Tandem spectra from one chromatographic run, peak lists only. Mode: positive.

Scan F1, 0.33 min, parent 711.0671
<peaks>
[338.030,100]
[336.033,51]
[444.030,45]
[340.027,35]
[446.027,32]
[497.030,25]
[499.027,24]
[391.030,17]
[285.030,17]
[283.032,12]
[177.032,12]
[442.032,12]
[393.026,9]
[179.029,8]
[389.033,6]
[658.026,6]
[605.026,5]
[287.026,4]
[495.032,4]
[552.026,3]
[551.029,3]
[550.031,2]
[603.029,2]
[445.028,1]
</peaks>

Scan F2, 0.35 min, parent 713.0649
<peaks>
[338.050,100]
[340.047,81]
[446.053,63]
[499.056,43]
[444.056,37]
[336.053,30]
[501.053,26]
[448.050,26]
[393.050,23]
[713.065,23]
[285.046,22]
[391.053,19]
[497.059,18]
[342.044,16]
[179.040,13]
[287.043,13]
[177.043,11]
[283.049,9]
[660.062,8]
[552.059,8]
[607.060,7]
[553.058,7]
[395.047,6]
[605.062,5]
[554.056,5]
[442.059,5]
[389.056,4]
[339.049,3]
</peaks>

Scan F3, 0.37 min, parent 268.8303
<peaks>
[186.995,100]
[104.992,95]
[112.895,27]
[268.830,4]
[162.114,2]
</peaks>

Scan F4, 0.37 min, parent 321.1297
<peaks>
[321.131,100]
[186.995,32]
[138.938,29]
[268.997,17]
[140.936,12]
[238.880,8]
[222.937,6]
[220.940,6]
[96.921,5]
[98.919,4]
[262.922,4]
[269.015,4]
[136.939,4]
[112.894,3]
[238.912,3]
[268.830,3]
[260.927,3]
[222.982,3]
[114.894,2]
[139.943,2]
[246.784,1]
[244.787,1]
[239.007,1]
[222.960,1]
[140.961,1]
[246.949,1]
[203.052,1]
</peaks>

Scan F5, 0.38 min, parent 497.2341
<peaks>
[136.940,100]
[316.919,96]
[497.234,82]
[218.942,58]
[234.916,42]
[300.946,28]
[398.922,28]
[332.894,19]
[409.182,7]
[414.895,5]
[437.222,3]
[202.969,1]
[317.923,1]
</peaks>

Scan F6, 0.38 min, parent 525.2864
<peaks>
[497.233,100]
[136.940,41]
[218.942,37]
[316.919,35]
[496.900,35]
[234.917,21]
[300.947,15]
[278.899,11]
[398.919,9]
[332.894,9]
[426.949,5]
[114.892,4]
[292.880,4]
[525.290,3]
[464.932,3]
[262.923,3]
[270.828,3]
[202.965,3]
[360.958,2]
[442.906,2]
[284.976,2]
[276.902,2]
[344.963,2]
[488.825,2]
[360.902,2]
[480.925,2]
[278.955,2]
[302.947,2]
</peaks>

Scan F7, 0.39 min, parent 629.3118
<peaks>
[629.311,100]
[585.286,40]
[464.952,30]
[284.972,25]
[300.946,24]
[136.939,16]
[546.954,16]
[448.977,14]
[530.980,13]
[218.942,11]
[541.261,9]
[202.968,8]
[234.917,6]
[292.874,5]
[530.846,5]
[382.949,4]
[366.973,4]
[334.892,4]
[236.913,4]
[332.894,4]
[316.921,4]
[307.013,3]
[294.872,2]
[486.989,2]
[268.997,2]
[112.896,2]
[578.906,2]
[138.938,2]
</peaks>

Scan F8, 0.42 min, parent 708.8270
<peaks>
[610.849,100]
[332.893,100]
[234.916,91]
[512.871,88]
[316.919,61]
[708.829,59]
[414.895,45]
[136.939,42]
[528.846,36]
[218.942,18]
[626.825,17]
[430.871,15]
[528.906,10]
[498.898,9]
[610.914,9]
[318.917,7]
[496.898,6]
[348.936,6]
[608.924,6]
[330.955,5]
[236.918,5]
[292.870,5]
[416.896,5]
[302.953,5]
[176.875,4]
[428.930,4]
[626.801,4]
[516.846,4]
</peaks>

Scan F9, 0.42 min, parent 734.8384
<peaks>
[734.839,100]
[234.916,70]
[610.847,69]
[316.920,68]
[332.892,64]
[292.875,58]
[414.895,50]
[554.857,46]
[512.873,45]
[708.821,43]
[636.864,32]
[136.939,29]
[570.829,27]
[456.880,25]
[472.853,24]
[480.922,22]
[528.844,21]
[276.901,19]
[218.943,19]
[578.908,16]
[538.889,15]
[300.945,14]
[596.874,14]
[708.877,14]
[430.866,14]
[398.918,13]
[496.900,12]
[626.818,9]
</peaks>

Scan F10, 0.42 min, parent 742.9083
<peaks>
[742.909,100]
[562.928,66]
[300.945,47]
[480.928,42]
[316.920,40]
[578.901,34]
[464.952,29]
[644.932,27]
[218.943,21]
[398.921,18]
[136.939,18]
[292.875,17]
[234.916,14]
[546.954,12]
[734.840,12]
[382.949,10]
[636.868,10]
[284.970,10]
[496.900,8]
[554.857,8]
[610.859,8]
[456.878,7]
[512.868,7]
[660.906,7]
[472.857,7]
[708.825,6]
[414.893,6]
[332.895,6]
</peaks>

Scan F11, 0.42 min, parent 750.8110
<peaks>
[742.905,100]
[562.933,85]
[292.875,81]
[300.944,77]
[750.809,74]
[316.918,68]
[480.927,58]
[464.952,49]
[218.942,48]
[570.835,47]
[578.902,43]
[472.854,41]
[554.858,34]
[652.837,32]
[136.940,31]
[398.921,29]
[644.924,29]
[234.915,28]
[382.951,26]
[488.828,20]
[456.878,19]
[284.972,19]
[496.900,17]
[734.824,16]
[586.803,16]
[660.905,15]
[594.876,14]
[610.845,13]
</peaks>

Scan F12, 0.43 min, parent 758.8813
<peaks>
[758.882,100]
[578.901,60]
[316.919,56]
[480.926,44]
[562.929,37]
[300.945,36]
[660.905,29]
[496.898,23]
[594.881,23]
[398.922,22]
[218.942,21]
[292.874,17]
[234.916,16]
[750.810,13]
[136.939,13]
[742.898,11]
[332.893,9]
[414.895,9]
[472.857,8]
[464.952,8]
[652.831,7]
[382.948,7]
[570.828,6]
[554.860,6]
[308.852,4]
[284.970,4]
[644.932,4]
[562.759,4]
</peaks>

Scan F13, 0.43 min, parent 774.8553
<peaks>
[316.919,100]
[578.903,71]
[594.874,58]
[774.857,57]
[496.898,54]
[758.878,49]
[480.924,40]
[300.945,39]
[398.922,30]
[676.879,28]
[218.943,25]
[414.896,21]
[234.916,20]
[332.895,18]
[136.939,18]
[562.930,13]
[660.906,12]
[512.873,10]
[750.811,8]
[464.951,6]
[676.786,5]
[610.854,5]
[577.042,5]
[382.951,4]
[742.911,4]
[292.873,4]
[759.419,4]
[488.824,4]
</peaks>

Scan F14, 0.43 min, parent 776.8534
<peaks>
[316.920,100]
[496.901,68]
[776.855,66]
[594.875,58]
[774.856,55]
[578.898,50]
[480.926,41]
[300.946,36]
[318.918,34]
[234.915,33]
[596.872,33]
[414.895,31]
[498.895,30]
[758.880,29]
[676.881,26]
[332.897,26]
[398.925,24]
[218.944,23]
[678.878,23]
[580.898,21]
[716.814,19]
[136.939,17]
[416.900,13]
[612.855,12]
[618.838,12]
[512.867,12]
[660.905,12]
[400.919,11]
</peaks>

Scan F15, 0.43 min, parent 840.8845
<peaks>
[840.880,100]
[578.900,55]
[316.919,49]
[300.944,47]
[562.926,45]
[774.860,44]
[496.897,43]
[676.880,41]
[594.872,38]
[776.844,37]
[480.925,31]
[742.907,31]
[660.902,31]
[218.942,26]
[398.921,23]
[464.955,22]
[498.898,20]
[414.890,19]
[234.915,19]
[596.872,17]
[340.881,17]
[382.949,16]
[318.915,15]
[716.815,15]
[308.849,14]
[678.869,13]
[438.857,12]
[580.904,12]
</peaks>

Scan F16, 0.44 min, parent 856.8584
<peaks>
[856.859,100]
[578.903,86]
[840.884,71]
[562.926,69]
[316.920,65]
[480.925,61]
[300.946,49]
[758.881,37]
[464.954,34]
[398.924,32]
[496.900,31]
[594.875,29]
[660.913,28]
[676.872,28]
[758.789,28]
[218.943,24]
[234.917,23]
[776.852,20]
[284.975,19]
[774.840,18]
[841.068,18]
[512.874,17]
[660.889,17]
[465.009,16]
[841.534,14]
[796.872,14]
[716.813,13]
[840.774,12]
</peaks>

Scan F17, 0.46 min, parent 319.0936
<peaks>
[319.093,100]
[138.938,19]
[136.939,16]
[218.941,13]
[220.941,8]
[300.944,5]
[301.102,4]
[301.161,4]
[236.912,4]
[94.930,3]
[274.908,3]
[295.009,2]
[255.111,2]
[237.088,1]
[295.168,1]
[295.022,1]
[221.033,1]
[202.969,1]
[160.899,1]
[236.133,1]
[176.938,1]
[301.199,1]
[301.228,1]
[300.971,1]
[136.965,1]
[176.871,1]
</peaks>

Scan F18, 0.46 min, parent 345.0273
<peaks>
[345.024,100]
[337.104,70]
[319.095,43]
[262.979,25]
[258.936,20]
[94.930,18]
[180.965,15]
[301.017,15]
[285.050,14]
[337.137,14]
[136.938,13]
[337.173,12]
[337.231,11]
[263.045,8]
[337.049,8]
[337.198,7]
[136.976,6]
[328.084,6]
[318.921,5]
[236.911,5]
[295.105,4]
[260.024,4]
[202.965,4]
[337.260,4]
[292.894,3]
[144.925,3]
[113.107,3]
[152.068,2]
</peaks>

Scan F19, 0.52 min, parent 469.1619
<peaks>
[469.155,100]
[463.265,78]
[453.170,26]
[409.161,7]
[463.208,4]
[452.169,3]
[371.155,3]
[434.313,2]
[277.086,2]
[283.052,2]
[434.162,1]
[218.938,1]
[452.325,1]
[387.216,1]
[371.093,1]
[349.121,1]
[387.131,1]
[463.106,1]
[136.938,1]
</peaks>

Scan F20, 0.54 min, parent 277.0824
<peaks>
[277.084,100]
[219.174,14]
[112.897,3]
[175.030,2]
[203.142,2]
[167.074,1]
[193.049,1]
[235.167,1]
[203.091,1]
[96.922,1]
[259.183,1]
[98.979,1]
[235.192,1]
[232.076,1]
[217.041,1]
[214.171,1]
[194.900,1]
[152.098,1]
[119.087,1]
[176.939,1]
[175.141,1]
[151.090,1]
[81.069,1]
[216.920,1]
[203.105,1]
[192.959,1]
[183.084,1]
</peaks>

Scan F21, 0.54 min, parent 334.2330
<peaks>
[219.174,100]
[277.082,34]
[334.237,29]
[299.061,22]
[299.261,17]
[88.114,14]
[317.268,11]
[203.141,10]
[281.242,8]
[277.176,7]
[277.103,6]
[255.114,5]
[252.138,5]
[116.074,4]
[257.181,4]
[211.168,4]
[300.128,3]
[277.149,3]
[133.102,3]
[317.207,3]
[119.087,3]
[283.108,2]
[281.258,2]
[252.101,2]
[161.129,2]
[243.161,2]
[136.941,2]
[69.082,2]
</peaks>

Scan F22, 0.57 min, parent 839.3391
<peaks>
[453.167,100]
[425.136,24]
[839.341,12]
</peaks>

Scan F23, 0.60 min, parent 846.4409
<peaks>
[415.210,100]
[432.236,45]
[846.439,23]
[119.086,14]
[281.139,14]
[135.080,6]
[397.201,4]
[295.117,4]
[413.889,2]
[416.242,2]
[416.063,1]
[430.857,1]
[416.376,1]
</peaks>

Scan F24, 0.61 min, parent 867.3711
<peaks>
[453.166,100]
[454.554,27]
[454.064,23]
[454.721,22]
[454.880,19]
[867.367,19]
[455.057,12]
[454.410,11]
[454.380,10]
[454.244,8]
[451.723,6]
[454.290,2]
[455.195,1]
[455.380,1]
[415.210,1]
</peaks>

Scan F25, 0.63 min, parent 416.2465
<peaks>
[119.086,100]
[120.089,50]
[135.080,6]
[136.084,4]
[133.064,2]
[117.070,2]
[282.141,2]
[91.055,1]
[281.139,1]
[107.085,1]
[115.053,1]
[134.068,1]
</peaks>

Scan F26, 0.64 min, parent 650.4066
<peaks>
[453.165,100]
[650.402,33]
[219.174,30]
[415.211,10]
[513.175,10]
[535.163,8]
[437.191,5]
[451.734,4]
[119.085,4]
[456.172,3]
[281.141,3]
[535.328,3]
[432.235,2]
[454.169,2]
[535.263,1]
[471.165,1]
[417.216,1]
[135.076,1]
</peaks>

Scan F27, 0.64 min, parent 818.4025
<peaks>
[415.211,100]
[432.238,57]
[818.411,24]
[453.168,19]
[387.184,18]
[650.404,17]
[119.085,15]
[219.173,14]
[404.211,10]
[281.139,6]
[135.080,6]
[295.117,3]
[513.187,2]
[397.199,2]
[404.240,2]
[454.175,2]
[437.198,2]
[650.359,2]
[437.183,1]
</peaks>

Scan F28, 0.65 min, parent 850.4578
<peaks>
[415.210,100]
[437.192,51]
[417.217,45]
[432.236,35]
[418.220,32]
[850.452,30]
[416.213,30]
[434.242,29]
[387.187,19]
[433.241,17]
[818.419,16]
[435.246,16]
[119.086,15]
[419.221,13]
[436.249,11]
[120.089,9]
[453.168,8]
[281.138,6]
[650.409,5]
[404.207,4]
[650.393,4]
[135.079,4]
[818.382,3]
[438.205,3]
[282.144,3]
[283.144,2]
[295.112,2]
[404.234,2]
</peaks>

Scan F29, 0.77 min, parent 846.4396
<peaks>
[415.211,100]
[432.238,31]
[846.442,14]
[119.086,10]
[281.139,8]
[135.081,3]
[397.201,2]
[295.118,2]
[413.889,1]
</peaks>

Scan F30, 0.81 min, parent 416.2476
<peaks>
[119.086,100]
[120.089,57]
[135.080,15]
[136.084,9]
[133.065,6]
[282.142,5]
[185.095,3]
[281.138,3]
[107.086,3]
[134.068,2]
[117.070,2]
[399.205,2]
[91.055,2]
[398.204,2]
[129.055,1]
[147.064,1]
[157.101,1]
[296.121,1]
[69.035,1]
[108.089,1]
[118.073,1]
</peaks>

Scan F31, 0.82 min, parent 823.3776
<peaks>
[437.193,100]
[823.378,53]
[409.174,22]
[455.169,17]
[416.214,11]
[453.167,9]
[454.171,9]
[438.199,1]
[408.141,1]
[119.086,1]
[120.089,1]
</peaks>

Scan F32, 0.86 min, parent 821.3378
<peaks>
[453.167,100]
[437.194,61]
[407.182,40]
[407.139,11]
[475.288,5]
[475.324,2]
[430.229,1]
[423.158,1]
</peaks>

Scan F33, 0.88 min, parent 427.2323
<peaks>
[427.236,100]
[59.062,42]
[410.318,16]
[391.321,5]
[410.282,4]
[284.180,4]
[119.086,3]
[409.328,3]
[283.175,3]
[133.084,2]
[341.038,2]
[344.983,2]
[178.113,2]
[363.325,2]
[409.345,2]
[367.143,2]
[373.307,2]
[410.170,1]
[262.977,1]
[367.211,1]
[346.272,1]
[134.090,1]
[299.170,1]
[391.358,1]
[264.237,1]
[101.060,1]
[230.249,1]
[409.177,1]
</peaks>

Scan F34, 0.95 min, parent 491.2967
<peaks>
[491.299,100]
[444.253,71]
[343.130,26]
[399.195,24]
[59.063,12]
[473.361,10]
[427.215,6]
[287.069,5]
[432.218,5]
[286.248,4]
[363.333,3]
[431.218,3]
[444.112,3]
[455.355,3]
[409.164,3]
[474.276,2]
[133.062,2]
[449.257,2]
[390.337,2]
[444.319,2]
[119.086,2]
[279.118,2]
[427.306,2]
[405.267,2]
[403.357,2]
[489.783,2]
[474.226,2]
[409.328,2]
</peaks>

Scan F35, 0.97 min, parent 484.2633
<peaks>
[431.350,100]
[467.372,100]
[449.360,83]
[403.356,69]
[413.341,56]
[442.257,54]
[88.113,38]
[397.202,17]
[389.341,17]
[263.128,12]
[327.201,9]
[395.332,8]
[421.367,8]
[385.348,6]
[371.330,6]
[279.232,5]
[442.341,5]
[425.312,5]
[291.233,5]
[145.099,5]
[317.246,4]
[100.113,4]
[333.280,4]
[161.132,4]
[372.316,4]
[119.085,4]
[319.262,3]
[305.249,3]
</peaks>

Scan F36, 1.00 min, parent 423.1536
<peaks>
[423.156,100]
[421.192,85]
[321.241,28]
[421.313,11]
[350.099,9]
[406.161,7]
[349.095,5]
[175.015,4]
[421.233,3]
[293.021,2]
[287.044,2]
[346.025,2]
[339.207,2]
[321.164,2]
[236.161,2]
[421.267,1]
[144.105,1]
[309.182,1]
[294.035,1]
[85.029,1]
</peaks>

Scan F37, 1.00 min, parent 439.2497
<peaks>
[423.156,100]
[423.328,41]
[421.196,27]
[119.086,25]
[406.162,15]
[261.111,15]
[321.238,13]
[421.171,11]
[422.325,10]
[386.311,7]
[346.026,7]
[423.207,6]
[350.087,6]
[421.220,6]
[439.243,5]
[421.144,5]
[379.309,5]
[175.013,4]
[133.064,3]
[164.134,2]
[364.255,2]
[293.208,2]
[95.095,2]
[350.102,2]
[423.261,1]
[421.810,1]
[406.194,1]
</peaks>

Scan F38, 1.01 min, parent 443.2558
<peaks>
[443.255,100]
[439.195,70]
[59.063,67]
[423.157,65]
[263.131,43]
[398.204,42]
[264.129,37]
[119.087,30]
[439.262,19]
[439.149,18]
[421.187,18]
[120.088,17]
[389.342,16]
[423.329,14]
[423.203,13]
[421.167,13]
[321.240,11]
[439.300,9]
[426.303,8]
[350.105,8]
[439.338,6]
[240.152,6]
[95.051,6]
[173.094,5]
[439.173,4]
[423.178,4]
[357.016,4]
[211.147,3]
</peaks>

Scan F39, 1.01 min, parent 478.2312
<peaks>
[478.234,100]
[433.176,85]
[443.256,62]
[119.085,57]
[443.323,48]
[437.191,35]
[263.125,28]
[439.199,25]
[264.134,21]
[398.202,13]
[461.224,10]
[135.080,9]
[134.064,8]
[165.026,6]
[443.117,6]
[443.204,6]
[439.177,6]
[439.245,6]
[439.281,6]
[425.351,6]
[423.155,6]
[398.187,6]
[398.224,6]
[426.316,4]
[423.320,4]
[421.186,4]
[185.091,4]
[397.305,4]
</peaks>

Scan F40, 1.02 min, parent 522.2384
<peaks>
[449.148,100]
[393.085,31]
[505.222,19]
[522.238,19]
[337.023,9]
[492.305,6]
[260.991,4]
[105.070,2]
[385.163,2]
[265.107,2]
[466.174,2]
[509.208,2]
[184.073,2]
[475.232,1]
[119.050,1]
[474.304,1]
[363.170,1]
[433.175,1]
[492.366,1]
</peaks>

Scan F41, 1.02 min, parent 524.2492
<peaks>
[449.148,100]
[451.163,58]
[393.084,40]
[395.100,23]
[522.243,22]
[505.225,17]
[337.023,16]
[331.128,10]
[260.991,6]
[509.199,5]
[489.348,5]
[453.138,4]
[507.228,4]
[377.090,3]
[466.175,3]
[385.165,3]
[507.373,2]
[450.149,2]
[394.090,2]
[184.071,2]
[522.283,2]
[465.253,2]
[387.193,2]
[433.166,2]
[522.330,2]
[265.110,2]
[165.029,1]
[339.041,1]
</peaks>

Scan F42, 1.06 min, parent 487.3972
<peaks>
[468.307,100]
[184.073,29]
[450.296,10]
[416.360,3]
[285.243,3]
[434.370,3]
[452.383,3]
[299.257,3]
[281.248,1]
[470.394,1]
[125.000,1]
[391.228,1]
[263.237,1]
</peaks>

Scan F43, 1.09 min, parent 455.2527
<peaks>
[59.063,100]
[391.174,93]
[149.023,48]
[455.250,44]
[391.209,24]
[327.075,19]
[391.253,15]
[391.306,15]
[391.282,11]
[344.224,9]
[344.310,9]
[279.164,7]
[167.034,6]
[409.173,6]
[401.337,6]
[327.197,6]
[262.982,5]
[327.258,4]
[309.225,4]
[119.086,4]
[437.352,3]
[391.275,3]
[161.128,3]
[345.223,3]
[292.273,3]
[203.176,2]
[59.088,2]
[58.928,2]
</peaks>

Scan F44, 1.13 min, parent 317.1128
<peaks>
[301.139,100]
[274.272,79]
[317.115,42]
[300.260,40]
[264.241,11]
[282.252,9]
[198.986,8]
[256.253,7]
[292.986,7]
[300.276,6]
[246.230,6]
[236.241,6]
[299.267,5]
[302.274,4]
[96.090,4]
[255.116,4]
[301.224,3]
[274.977,3]
[240.094,3]
[138.128,2]
[301.110,2]
[124.121,2]
[110.102,2]
[245.083,2]
[97.103,2]
[199.119,2]
[166.128,2]
[164.142,2]
</peaks>

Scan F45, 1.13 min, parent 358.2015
<peaks>
[341.092,100]
[301.141,83]
[292.983,68]
[358.202,60]
[300.260,56]
[274.270,45]
[317.114,43]
[173.131,30]
[88.110,12]
[323.259,11]
[274.975,10]
[205.089,10]
[59.066,10]
[233.032,9]
[341.175,9]
[341.203,9]
[341.123,9]
[153.073,8]
[256.964,7]
[246.230,7]
[191.148,6]
[137.133,5]
[301.166,5]
[264.238,5]
[149.018,5]
[228.094,5]
[313.146,4]
[164.151,4]
</peaks>

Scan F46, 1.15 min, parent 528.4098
<peaks>
[520.339,100]
[184.073,96]
[528.410,19]
[511.392,12]
[493.388,7]
[502.327,6]
[125.000,4]
[475.374,3]
[371.227,2]
[484.421,2]
[349.307,2]
[351.249,1]
[279.229,1]
[475.391,1]
[520.257,1]
[263.234,1]
[518.658,1]
[337.275,1]
</peaks>

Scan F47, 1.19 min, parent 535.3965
<peaks>
[535.395,100]
[488.358,32]
[339.250,32]
[471.330,17]
[488.300,11]
[359.207,10]
[500.380,10]
[249.113,10]
[415.211,8]
[518.392,5]
[231.100,4]
[277.216,4]
[517.395,4]
[518.195,4]
[464.363,4]
[471.272,3]
[133.063,3]
[233.190,3]
[404.302,3]
[321.240,3]
[418.309,3]
[476.242,3]
[363.294,3]
[417.369,3]
[291.158,2]
[165.092,2]
[309.174,2]
[357.256,2]
</peaks>

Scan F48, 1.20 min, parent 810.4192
<peaks>
[616.172,100]
[397.200,89]
[557.160,17]
[676.231,6]
[263.126,5]
[810.419,5]
[414.225,2]
[793.523,2]
[498.150,2]
[119.083,1]
[616.451,1]
[397.147,1]
</peaks>

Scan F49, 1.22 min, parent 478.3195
<peaks>
[478.322,100]
[337.273,16]
[424.342,12]
[427.301,7]
[444.333,7]
[315.182,5]
[434.261,3]
[476.792,1]
[444.371,1]
[460.281,1]
[165.089,1]
[433.177,1]
[399.211,1]
[233.190,1]
[277.216,1]
[399.244,1]
</peaks>

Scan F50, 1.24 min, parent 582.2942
<peaks>
[582.293,100]
[566.320,54]
[507.246,39]
[523.222,20]
[558.296,5]
[104.107,3]
[383.254,2]
[463.222,2]
[499.227,1]
[162.957,1]
[146.981,1]
[542.318,1]
[361.272,1]
[547.432,1]
[526.252,1]
[523.181,1]
</peaks>

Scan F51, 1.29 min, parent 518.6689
<peaks>
[184.073,100]
[516.306,26]
[459.225,24]
[371.248,22]
[119.089,22]
[473.194,18]
[465.313,18]
[336.822,16]
[500.318,13]
[476.312,12]
[135.081,7]
[104.106,6]
[124.994,3]
</peaks>

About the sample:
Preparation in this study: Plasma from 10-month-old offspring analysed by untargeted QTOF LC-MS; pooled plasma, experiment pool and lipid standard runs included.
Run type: pooled QC
Study: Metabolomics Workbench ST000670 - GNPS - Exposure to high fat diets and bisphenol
